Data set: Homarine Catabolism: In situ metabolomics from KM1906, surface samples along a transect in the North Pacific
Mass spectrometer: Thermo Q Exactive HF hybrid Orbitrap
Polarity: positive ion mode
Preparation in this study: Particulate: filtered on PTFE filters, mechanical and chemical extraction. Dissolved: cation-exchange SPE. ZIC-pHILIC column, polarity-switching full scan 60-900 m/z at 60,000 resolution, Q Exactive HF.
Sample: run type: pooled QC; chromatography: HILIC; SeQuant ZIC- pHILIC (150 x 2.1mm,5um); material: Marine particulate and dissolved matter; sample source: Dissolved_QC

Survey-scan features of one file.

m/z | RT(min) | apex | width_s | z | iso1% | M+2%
230.175 | 19.31 | 1.8e4 | 102 | - | - | -
200.201 | 19.32 | 1.7e4 | 19 | - | - | -
112.087 | 19.35 | 1.8e4 | 5 | - | - | -
172.133 | 19.35 | 1.7e4 | 16 | - | - | -
151.097 | 19.37 | 2.1e4 | 14 | - | - | -
251.985 | 19.37 | 2.0e4 | 61 | - | - | -
251.978 | 19.37 | 1.9e4 | 25 | - | - | -
217.951 | 19.37 | 1.8e4 | 35 | - | - | -
289.249 | 19.37 | 1.8e4 | 28 | - | - | -
73.066 | 19.38 | 2.5e4 | 21 | - | - | -
379.901 | 19.40 | 2.0e4 | 54 | - | - | -
166.065 | 19.41 | 2.3e4 | 39 | - | - | -
482.837 | 19.43 | 1.8e4 | 15 | - | - | -
115.076 | 19.43 | 1.8e4 | 69 | - | - | -
536.166 | 19.45 | 2.4e4 | 37 | - | - | -
384.403 | 19.45 | 2.3e4 | 29 | - | - | -
522.824 | 19.45 | 2.1e4 | 22 | - | - | -
130.958 | 19.45 | 2.0e4 | 36 | - | - | -
325.897 | 19.45 | 1.9e4 | 25 | - | - | -
516.819 | 19.45 | 1.7e4 | 10 | - | - | -
227.234 | 19.46 | 2.0e4 | 20 | - | - | -
250.892 | 19.46 | 1.8e4 | 58 | - | - | -
265.177 | 19.49 | 1.9e4 | 42 | - | - | -
358.919 | 19.49 | 1.7e4 | 21 | - | - | -
136.950 | 19.51 | 5.4e4 | 21 | - | - | -
399.891 | 19.51 | 4.3e4 | 137 | - | - | -
340.882 | 19.51 | 2.2e4 | 43 | - | - | -
506.853 | 19.51 | 1.7e4 | 10 | - | - | -
275.928 | 19.52 | 2.8e4 | 46 | - | - | -
454.878 | 19.52 | 2.0e4 | 29 | - | - | -
492.324 | 19.54 | 2.3e4 | 49 | - | - | -
261.121 | 19.54 | 2.3e4 | 94 | - | - | -
236.898 | 19.55 | 2.0e4 | 20 | - | - | -
453.903 | 19.55 | 1.7e4 | 32 | - | - | -
338.870 | 19.55 | 1.7e4 | 18 | - | - | -
174.001 | 19.58 | 2.0e4 | 30 | - | - | -
149.117 | 19.58 | 1.9e4 | 31 | - | - | -
352.937 | 19.58 | 1.7e4 | 10 | - | - | -
128.093 | 19.60 | 2.5e4 | 39 | - | - | -
211.097 | 19.60 | 2.2e4 | 46 | - | - | -
